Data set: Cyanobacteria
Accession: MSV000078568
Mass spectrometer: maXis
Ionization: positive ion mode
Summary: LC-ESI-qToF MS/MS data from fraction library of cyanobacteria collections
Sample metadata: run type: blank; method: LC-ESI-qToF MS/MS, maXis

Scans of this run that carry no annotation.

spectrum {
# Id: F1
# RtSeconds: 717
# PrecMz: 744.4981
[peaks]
	133.120(36.83)
	187.073(40.78)
	205.085(78.26)
	233.081(93.43)
	242.934(46.05)
	251.091(100.00)
	253.136(40.78)
	269.100(50.64)
	494.559(36.19)
	610.985(35.52)
	632.413(44.74)
	685.433(38.17)
	687.475(60.52)
	741.481(35.52)
}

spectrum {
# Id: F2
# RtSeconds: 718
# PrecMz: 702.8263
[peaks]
	158.964(27.95)
	226.951(66.41)
	294.935(11.96)
	362.925(27.95)
	430.914(100.00)
	431.918(11.96)
	495.265(6.83)
	498.901(19.87)
	551.326(7.14)
	566.887(20.26)
	619.492(6.76)
	636.513(5.98)
	663.453(15.14)
	698.982(8.39)
}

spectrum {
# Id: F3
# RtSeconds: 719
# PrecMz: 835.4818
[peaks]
	158.963(15.58)
	160.972(9.78)
	171.100(9.96)
	173.079(52.20)
	226.952(100.00)
	362.929(23.91)
	430.913(23.19)
	498.902(13.40)
	566.885(34.96)
	583.251(14.49)
	634.874(17.93)
	702.868(32.25)
	771.481(12.32)
	833.543(9.96)
}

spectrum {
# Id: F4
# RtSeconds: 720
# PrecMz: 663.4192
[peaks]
	159.004(12.35)
	227.005(23.54)
	235.217(11.47)
	363.016(15.59)
	437.324(11.91)
	439.311(18.38)
	440.316(29.86)
	495.388(40.28)
	496.385(13.38)
	499.017(11.03)
	549.475(42.36)
	551.442(12.50)
	551.471(12.06)
	661.625(100.00)
}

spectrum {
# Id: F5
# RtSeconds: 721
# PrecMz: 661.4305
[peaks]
	179.114(35.22)
	225.132(29.97)
	227.006(38.07)
	377.279(27.53)
	431.019(26.31)
	437.323(29.16)
	495.389(38.07)
	549.476(100.00)
	550.472(45.35)
	607.539(29.97)
	608.556(28.75)
	658.541(70.06)
	658.645(27.95)
	658.693(26.73)
}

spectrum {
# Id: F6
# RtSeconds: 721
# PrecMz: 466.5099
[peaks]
	123.969(39.79)
	148.959(44.90)
	159.005(89.79)
	227.010(46.95)
	229.070(63.28)
	230.969(43.87)
	286.339(50.00)
	289.256(50.00)
	328.958(54.10)
	363.013(57.13)
	451.414(41.85)
	463.384(100.00)
	463.876(42.85)
	464.418(45.92)
}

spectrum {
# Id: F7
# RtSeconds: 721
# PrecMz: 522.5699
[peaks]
	184.945(50.00)
	185.940(59.50)
	200.789(60.71)
	216.976(61.88)
	218.971(47.61)
	228.281(45.23)
	320.951(55.94)
	344.247(57.11)
	353.287(52.39)
	386.295(50.00)
	447.422(63.10)
	486.108(54.73)
	520.665(61.88)
	520.708(100.00)
}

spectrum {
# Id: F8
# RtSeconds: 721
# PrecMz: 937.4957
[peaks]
	227.008(93.16)
	277.245(12.18)
	363.019(14.61)
	503.379(11.11)
	551.338(27.10)
	552.338(16.75)
	595.342(12.33)
	627.371(19.34)
	628.378(10.50)
	659.407(100.00)
	660.409(29.08)
	662.415(10.66)
	933.823(22.99)
	935.831(10.66)
}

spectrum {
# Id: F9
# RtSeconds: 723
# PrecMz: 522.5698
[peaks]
	133.088(42.04)
	145.989(40.17)
	226.942(75.65)
	242.120(45.79)
	270.322(67.26)
	284.296(43.91)
	391.196(46.72)
	453.163(73.78)
	464.518(61.67)
	478.541(47.66)
	485.814(49.53)
	486.306(41.10)
	520.542(100.00)
	520.581(56.99)
}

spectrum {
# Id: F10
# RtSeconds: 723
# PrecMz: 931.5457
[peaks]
	226.951(19.85)
	551.210(17.44)
	565.283(100.00)
	566.288(74.97)
	607.253(20.04)
	624.248(11.69)
	627.217(18.00)
	653.298(13.73)
	654.298(13.73)
	659.251(25.42)
	661.469(21.89)
	844.585(17.07)
	845.591(19.49)
	929.644(21.15)
}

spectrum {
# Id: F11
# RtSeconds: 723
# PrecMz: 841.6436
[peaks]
	158.964(34.25)
	226.951(100.00)
	291.193(18.09)
	346.165(29.25)
	362.926(30.69)
	430.917(20.84)
	498.902(16.48)
	566.888(28.59)
	567.899(30.37)
	634.880(18.25)
	702.860(35.55)
	782.562(17.77)
	839.491(17.13)
	839.681(15.67)
}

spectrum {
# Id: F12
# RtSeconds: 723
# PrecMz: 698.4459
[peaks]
	158.967(24.26)
	226.953(100.00)
	294.972(8.80)
	311.288(14.12)
	312.301(13.95)
	316.264(8.47)
	327.245(10.13)
	362.930(18.43)
	430.916(35.21)
	566.890(18.93)
	611.450(9.80)
	634.894(9.80)
	695.475(9.80)
	696.422(13.12)
}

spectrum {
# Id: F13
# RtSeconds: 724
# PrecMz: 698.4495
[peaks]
	158.966(13.12)
	225.041(11.99)
	226.132(14.26)
	226.951(100.00)
	227.001(12.89)
	294.940(11.31)
	326.957(12.45)
	362.923(21.26)
	430.915(53.61)
	498.914(11.31)
	566.891(38.45)
	567.947(11.31)
	669.960(11.77)
	695.114(12.45)
}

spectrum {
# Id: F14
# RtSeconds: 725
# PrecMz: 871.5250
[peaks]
	226.954(100.00)
	265.968(20.05)
	362.928(26.09)
	430.914(31.41)
	498.902(15.94)
	533.257(52.68)
	534.263(34.07)
	566.890(22.96)
	592.269(32.38)
	593.277(72.96)
	594.272(46.87)
	595.276(15.22)
	867.518(17.16)
	869.719(15.94)
}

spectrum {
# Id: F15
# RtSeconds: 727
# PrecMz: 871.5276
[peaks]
	227.007(100.00)
	363.017(23.49)
	431.019(22.60)
	533.383(38.96)
	534.390(19.40)
	535.386(13.34)
	567.035(23.13)
	592.415(37.72)
	593.423(78.66)
	594.424(21.53)
	614.637(14.77)
	867.733(13.17)
	867.780(12.46)
	868.012(13.17)
}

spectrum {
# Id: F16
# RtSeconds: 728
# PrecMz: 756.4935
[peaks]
	174.987(29.29)
	227.007(100.00)
	241.987(26.53)
	320.226(34.80)
	321.229(28.17)
	331.341(30.40)
	355.017(29.84)
	360.019(30.40)
	363.012(33.71)
	697.691(32.04)
	712.566(34.27)
	724.166(31.49)
	753.925(33.71)
	754.769(42.54)
}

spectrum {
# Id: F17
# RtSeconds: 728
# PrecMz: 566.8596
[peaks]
	139.108(8.40)
	159.003(37.13)
	199.150(10.16)
	227.006(100.00)
	257.027(8.23)
	295.009(26.61)
	363.014(60.06)
	364.018(8.76)
	365.019(10.86)
	366.065(8.06)
	431.016(43.60)
	432.017(14.01)
	432.060(8.06)
	563.451(8.06)
}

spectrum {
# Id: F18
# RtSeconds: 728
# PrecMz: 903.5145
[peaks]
	227.005(100.00)
	363.016(29.31)
	503.361(24.33)
	537.378(32.33)
	538.385(52.74)
	565.378(39.44)
	566.380(22.51)
	607.402(26.89)
	623.432(27.95)
	625.416(65.89)
	626.420(23.27)
	635.029(23.41)
	771.025(26.75)
	901.782(25.23)
}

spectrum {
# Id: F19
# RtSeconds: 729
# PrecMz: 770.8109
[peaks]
	108.113(6.61)
	159.002(20.10)
	227.007(100.00)
	232.983(8.77)
	265.216(6.88)
	331.132(6.48)
	352.970(6.48)
	363.015(22.00)
	431.018(36.04)
	499.018(20.10)
	567.022(19.57)
	568.027(8.10)
	635.021(23.62)
	701.594(6.34)
}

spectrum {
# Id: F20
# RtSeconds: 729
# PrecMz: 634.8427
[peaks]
	91.002(8.35)
	159.002(28.20)
	227.007(64.94)
	228.008(12.99)
	291.234(11.32)
	363.015(31.71)
	364.016(13.17)
	365.016(10.76)
	431.013(100.00)
	432.036(11.51)
	433.012(18.18)
	499.032(10.02)
	534.423(8.53)
	569.458(14.28)
}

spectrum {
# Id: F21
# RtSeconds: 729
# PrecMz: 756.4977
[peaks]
	243.017(37.44)
	302.208(71.65)
	320.227(79.38)
	361.044(36.15)
	472.377(40.01)
	556.989(47.74)
	584.537(100.00)
	585.535(63.89)
	644.564(49.03)
	685.596(38.72)
	686.582(34.86)
	696.680(76.80)
	697.679(79.38)
	711.550(50.32)
}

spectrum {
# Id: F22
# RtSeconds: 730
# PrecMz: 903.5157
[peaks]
	227.006(100.00)
	503.363(35.57)
	537.377(42.97)
	538.385(74.30)
	539.388(61.96)
	565.379(63.55)
	566.380(41.20)
	581.409(27.28)
	608.407(30.98)
	625.413(74.30)
	626.415(32.94)
	635.027(38.92)
	771.030(25.88)
	901.799(32.94)
}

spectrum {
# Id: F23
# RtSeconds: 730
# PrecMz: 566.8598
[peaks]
	155.140(10.02)
	159.002(46.63)
	160.007(9.20)
	227.005(100.00)
	295.009(31.30)
	361.945(9.61)
	363.012(98.34)
	364.018(9.61)
	386.934(10.63)
	431.020(64.84)
	518.395(10.22)
	534.456(9.20)
	548.702(9.20)
	564.753(14.93)
}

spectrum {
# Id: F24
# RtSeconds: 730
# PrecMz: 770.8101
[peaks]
	108.107(8.07)
	141.160(8.07)
	159.003(16.32)
	227.006(100.00)
	228.007(12.12)
	363.009(27.95)
	431.017(43.95)
	432.011(11.96)
	499.023(28.44)
	567.030(24.88)
	568.032(12.60)
	635.026(17.77)
	703.049(8.07)
	768.843(9.21)
}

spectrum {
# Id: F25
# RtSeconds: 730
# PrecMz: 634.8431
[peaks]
	91.004(11.85)
	159.001(38.79)
	171.814(13.79)
	227.007(99.12)
	227.042(10.99)
	296.020(12.29)
	297.868(11.21)
	363.012(100.00)
	431.017(91.36)
	432.018(10.56)
	497.057(11.21)
	520.709(10.13)
	569.448(14.66)
	593.110(11.21)
}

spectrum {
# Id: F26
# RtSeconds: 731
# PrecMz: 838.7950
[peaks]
	159.004(10.10)
	227.007(100.00)
	228.008(10.44)
	291.264(5.18)
	363.019(10.44)
	431.020(14.53)
	499.022(7.26)
	567.023(15.77)
	568.038(9.18)
	585.594(5.43)
	635.033(8.01)
	703.034(22.45)
	771.061(8.18)
	838.790(5.18)
}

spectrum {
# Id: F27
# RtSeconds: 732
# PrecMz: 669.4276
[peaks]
	159.005(19.54)
	227.007(100.00)
	244.001(9.67)
	295.017(10.49)
	307.211(12.96)
	363.012(41.16)
	403.319(9.67)
	431.018(29.42)
	499.038(11.52)
	629.523(61.52)
	630.532(25.51)
	631.532(13.57)
	667.570(17.90)
	667.738(13.38)
}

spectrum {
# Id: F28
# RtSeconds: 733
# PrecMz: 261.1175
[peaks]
	87.958(57.80)
	135.905(95.29)
	165.002(71.86)
	168.074(64.03)
	189.031(100.00)
	204.032(59.36)
	219.156(78.10)
	220.160(62.48)
	232.117(56.24)
	259.147(68.75)
	259.181(62.48)
	259.230(87.46)
}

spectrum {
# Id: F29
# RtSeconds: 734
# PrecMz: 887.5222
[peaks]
	159.038(29.83)
	227.060(40.95)
	531.501(61.12)
	539.495(20.47)
	549.514(34.52)
	550.514(52.06)
	559.504(41.25)
	567.157(23.99)
	591.547(82.22)
	592.549(30.42)
	607.543(23.99)
	608.554(32.76)
	609.562(100.00)
	610.562(48.54)
}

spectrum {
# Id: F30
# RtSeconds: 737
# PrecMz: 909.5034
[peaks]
	227.007(100.00)
	295.012(18.07)
	363.010(28.74)
	431.015(23.82)
	499.019(25.88)
	537.354(22.39)
	566.390(26.49)
	588.393(18.07)
	626.422(22.58)
	627.417(29.98)
	631.410(26.07)
	635.022(24.23)
	905.792(86.67)
	906.787(25.66)
}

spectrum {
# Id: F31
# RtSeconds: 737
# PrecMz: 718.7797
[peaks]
	159.007(78.79)
	174.999(41.51)
	227.006(100.00)
	229.012(43.22)
	291.229(42.38)
	363.020(42.38)
	428.462(38.12)
	431.011(42.38)
	439.062(38.12)
	446.988(55.07)
	448.030(40.67)
	650.605(55.94)
	715.603(75.42)
	716.977(50.00)
}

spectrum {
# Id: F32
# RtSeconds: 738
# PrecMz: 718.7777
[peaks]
	211.957(46.00)
	227.008(100.00)
	239.304(51.01)
	257.020(69.01)
	312.002(48.02)
	446.988(71.00)
	448.030(79.00)
	467.656(45.02)
	470.049(46.00)
	499.009(50.00)
	523.870(48.02)
	672.744(50.00)
	715.884(48.02)
	716.974(68.00)
}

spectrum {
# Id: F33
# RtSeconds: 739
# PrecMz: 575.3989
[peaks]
	130.018(31.67)
	243.047(30.95)
	351.260(40.31)
	363.017(38.85)
	371.259(56.82)
	443.122(38.85)
	448.016(37.41)
	463.418(100.00)
	507.939(40.31)
	572.555(43.18)
	572.701(30.95)
	573.498(60.46)
	573.644(54.67)
	573.793(31.67)
}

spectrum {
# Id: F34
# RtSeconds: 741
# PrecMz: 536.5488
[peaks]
	128.970(81.33)
	158.962(74.55)
	183.114(88.11)
	242.285(79.65)
	265.965(94.90)
	267.112(74.55)
	270.316(74.55)
	282.328(79.65)
	284.297(84.76)
	453.795(96.57)
	482.538(100.00)
	496.289(98.32)
	534.336(76.29)
	534.555(96.57)
}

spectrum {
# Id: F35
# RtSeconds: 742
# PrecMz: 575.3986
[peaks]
	226.951(14.71)
	243.174(8.91)
	256.265(10.04)
	351.174(10.47)
	362.928(10.33)
	371.165(13.72)
	430.661(8.77)
	463.303(12.02)
	498.390(10.61)
	572.466(100.00)
	572.551(9.33)
	573.339(18.67)
	573.414(13.58)
	573.467(51.47)
}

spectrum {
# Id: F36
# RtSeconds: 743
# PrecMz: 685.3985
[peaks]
	127.087(27.60)
	158.963(46.57)
	226.949(55.20)
	257.075(51.17)
	446.340(31.62)
	447.354(39.67)
	456.373(40.23)
	474.372(35.63)
	530.266(30.47)
	614.346(36.20)
	645.387(29.88)
	680.869(27.60)
	682.722(36.20)
	683.435(100.00)
}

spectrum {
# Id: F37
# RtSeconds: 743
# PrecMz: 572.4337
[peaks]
	200.067(37.77)
	259.019(37.02)
	277.140(36.29)
	299.118(31.83)
	311.192(38.51)
	314.825(38.51)
	364.932(35.55)
	369.149(35.55)
	463.303(50.35)
	498.393(92.54)
	499.399(41.48)
	507.124(34.80)
	569.322(100.00)
	570.327(76.28)
}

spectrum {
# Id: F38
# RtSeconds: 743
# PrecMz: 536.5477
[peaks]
	158.959(40.98)
	169.102(41.80)
	184.208(38.51)
	232.124(39.34)
	265.967(40.98)
	284.294(100.00)
	296.333(60.64)
	330.953(43.45)
	336.935(40.16)
	352.360(43.45)
	484.569(38.51)
	494.523(44.24)
	524.243(40.98)
	533.314(44.24)
}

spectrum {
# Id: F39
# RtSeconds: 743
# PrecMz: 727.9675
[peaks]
	226.951(13.12)
	320.850(6.49)
	568.255(7.84)
	624.203(6.63)
	657.859(9.05)
	658.370(11.01)
	661.465(7.24)
	685.186(6.34)
	685.439(100.00)
	686.197(8.00)
	686.440(57.62)
	687.439(12.52)
	688.448(9.05)
	726.438(7.39)
}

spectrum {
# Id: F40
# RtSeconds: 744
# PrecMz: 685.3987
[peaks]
	158.964(21.47)
	226.952(40.25)
	236.149(15.61)
	265.970(21.47)
	362.950(13.90)
	414.059(13.66)
	430.925(29.76)
	446.346(20.98)
	447.351(16.84)
	472.137(12.93)
	474.375(17.33)
	683.428(100.00)
	683.525(15.12)
	683.710(15.61)
}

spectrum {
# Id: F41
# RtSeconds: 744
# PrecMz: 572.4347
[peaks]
	90.978(36.93)
	190.119(30.01)
	207.123(34.62)
	301.211(39.24)
	320.182(46.91)
	463.315(38.46)
	464.317(30.77)
	470.402(36.93)
	498.389(74.61)
	507.139(51.53)
	569.308(100.00)
	570.380(31.53)
	570.572(76.17)
	570.843(35.37)
}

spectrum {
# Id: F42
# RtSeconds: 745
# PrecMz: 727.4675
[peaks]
	252.877(6.04)
	384.961(6.04)
	385.176(5.91)
	471.273(6.04)
	575.780(6.32)
	658.496(5.91)
	660.807(11.13)
	661.288(7.14)
	685.437(100.00)
	686.440(69.78)
	687.441(9.34)
	688.444(10.03)
	725.534(10.44)
	727.461(28.30)
}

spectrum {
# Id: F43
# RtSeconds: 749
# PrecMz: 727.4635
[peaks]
	158.966(6.53)
	226.950(14.93)
	250.877(5.87)
	430.918(12.00)
	494.557(5.87)
	499.393(6.13)
	520.801(6.13)
	591.494(6.40)
	592.815(9.74)
	685.434(100.00)
	686.432(48.27)
	687.432(14.27)
	724.354(7.07)
	727.456(30.81)
}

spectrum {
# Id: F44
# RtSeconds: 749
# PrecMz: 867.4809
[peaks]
	158.961(9.04)
	226.949(26.32)
	320.857(7.55)
	362.923(6.65)
	430.908(7.15)
	459.219(7.75)
	533.253(28.59)
	534.251(12.92)
	566.887(10.42)
	592.263(47.46)
	593.271(100.00)
	594.274(26.12)
	634.872(6.65)
	863.682(6.35)
}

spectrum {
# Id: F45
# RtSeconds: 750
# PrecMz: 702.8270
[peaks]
	158.964(24.30)
	226.950(67.09)
	227.949(8.77)
	294.936(5.69)
	362.925(23.07)
	363.922(5.46)
	430.911(100.00)
	431.918(13.93)
	498.900(18.01)
	566.886(20.62)
	566.939(6.38)
	619.482(6.00)
	634.875(6.62)
	699.503(6.30)
}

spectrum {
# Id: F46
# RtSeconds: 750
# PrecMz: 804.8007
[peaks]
	146.116(16.37)
	158.966(12.88)
	226.951(100.00)
	248.163(11.35)
	295.154(12.66)
	362.926(29.47)
	422.891(12.45)
	430.915(50.88)
	466.104(12.88)
	498.893(23.58)
	566.885(15.28)
	607.918(11.35)
	634.869(19.87)
	801.650(14.62)
}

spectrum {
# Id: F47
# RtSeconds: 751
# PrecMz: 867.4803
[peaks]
	158.961(10.35)
	226.949(30.03)
	227.954(11.08)
	294.939(8.16)
	362.930(14.28)
	388.858(8.16)
	430.909(10.50)
	533.252(61.82)
	534.260(15.45)
	592.264(53.22)
	593.275(100.00)
	594.275(14.28)
	634.876(9.91)
	865.482(9.33)
}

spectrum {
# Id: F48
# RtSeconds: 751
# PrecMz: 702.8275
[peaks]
	158.956(32.42)
	226.941(53.32)
	294.921(9.24)
	362.908(20.90)
	430.894(100.00)
	431.889(10.72)
	432.902(5.89)
	498.877(14.40)
	500.894(4.62)
	566.857(23.51)
	567.860(7.03)
	634.848(7.90)
	699.457(5.22)
	699.950(6.16)
}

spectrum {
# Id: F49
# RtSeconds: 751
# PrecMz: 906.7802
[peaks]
	226.939(100.00)
	227.943(19.04)
	294.920(24.46)
	362.913(59.96)
	430.894(34.64)
	498.883(23.80)
	537.209(31.18)
	547.217(17.97)
	625.225(30.30)
	702.826(59.52)
	770.811(31.81)
	838.805(24.02)
	903.509(56.05)
	904.515(46.97)
}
